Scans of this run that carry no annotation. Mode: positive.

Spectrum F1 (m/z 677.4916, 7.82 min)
Ion m/z  I
677.492  100
365.141  24
337.110  12
366.144  4
338.114  2
675.477  1
133.087  1

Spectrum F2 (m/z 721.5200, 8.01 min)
Ion m/z  I
721.519  100
184.077  4
133.088  3
719.485  3
718.464  3
177.116  2
307.268  2
540.439  1
717.962  1
542.444  1
718.952  1
283.265  1
333.288  1
365.138  1
147.082  1

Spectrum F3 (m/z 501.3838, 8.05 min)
Ion m/z  I
501.384  100
499.382  39
498.376  2
289.256  2
165.095  2
121.068  1
133.087  1
455.354  1
315.186  1
377.198  1
147.083  1
337.163  1
156.078  1
333.275  1

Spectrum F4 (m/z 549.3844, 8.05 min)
Ion m/z  I
549.384  100
546.412  17
547.414  5
547.368  4
115.077  2
337.110  2
546.348  1
133.087  1
142.064  1
546.498  1
381.190  1
233.081  1
545.411  1
421.220  1
89.062  1
223.055  1
393.221  1

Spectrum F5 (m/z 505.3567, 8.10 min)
Ion m/z  I
505.357  100
502.387  96
503.390  28
503.347  9
501.379  5
101.062  4
377.195  2

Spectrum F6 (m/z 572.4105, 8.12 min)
Ion m/z  I
117.092  100
175.136  68
569.408  47
233.179  46
447.298  43
331.217  30
313.201  28
99.082  28
563.380  26
570.421  25
365.136  24
389.255  24
255.157  22
505.347  22
157.126  21
371.249  20
487.332  17
337.115  17

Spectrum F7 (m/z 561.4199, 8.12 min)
Ion m/z  I
559.390  100
117.092  13
175.136  13
131.073  9
341.311  8
87.047  6
233.175  6
558.407  6
342.318  5
157.125  4
99.082  4
115.077  3
163.082  3
109.102  3
415.354  3
129.057  2
307.268  2
209.121  2

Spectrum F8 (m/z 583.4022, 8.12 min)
Ion m/z  I
583.403  100
117.093  3
580.391  3
581.394  2
558.025  2
133.090  2
581.303  2
313.201  1
175.134  1
580.904  1
365.143  1
371.238  1
163.076  1
389.251  1
563.379  1
505.341  1
267.163  1
105.035  1

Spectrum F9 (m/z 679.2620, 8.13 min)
Ion m/z  I
365.142  100
337.109  48
366.144  23
338.115  11
514.420  8
677.248  5
367.147  4
184.075  4
677.480  3
515.427  3
158.084  3
140.071  2

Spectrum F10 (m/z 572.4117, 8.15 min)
Ion m/z  I
117.092  100
175.137  66
389.259  47
447.297  44
505.344  43
313.204  41
563.378  36
569.398  34
233.179  25
331.213  23
371.244  20
569.340  16
570.419  16
115.078  15
572.406  13
390.257  13
314.208  13
365.146  12

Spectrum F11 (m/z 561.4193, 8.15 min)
Ion m/z  I
559.385  100
117.093  45
175.136  34
87.045  22
99.083  22
341.309  21
157.122  16
108.089  16
131.073  16
115.076  14
79.069  11
207.137  10
558.414  9
81.073  7
558.354  7
355.076  6
559.056  5
163.075  5

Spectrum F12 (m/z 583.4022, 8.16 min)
Ion m/z  I
583.401  100
580.396  4
117.094  3
389.258  2
175.137  2
558.026  2
447.298  2
581.388  1
580.889  1
505.340  1
233.182  1
157.107  1
99.082  1
371.245  1
115.077  1
563.389  1
331.213  1
133.088  1

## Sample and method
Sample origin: Homo sapiens
Mass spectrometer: maXis
Preparation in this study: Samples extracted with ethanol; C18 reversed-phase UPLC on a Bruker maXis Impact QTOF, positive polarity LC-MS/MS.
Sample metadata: material: feces; clinical group: healthy late preterm infant; method: C18 RP-UPLC maXis Impact positive mode
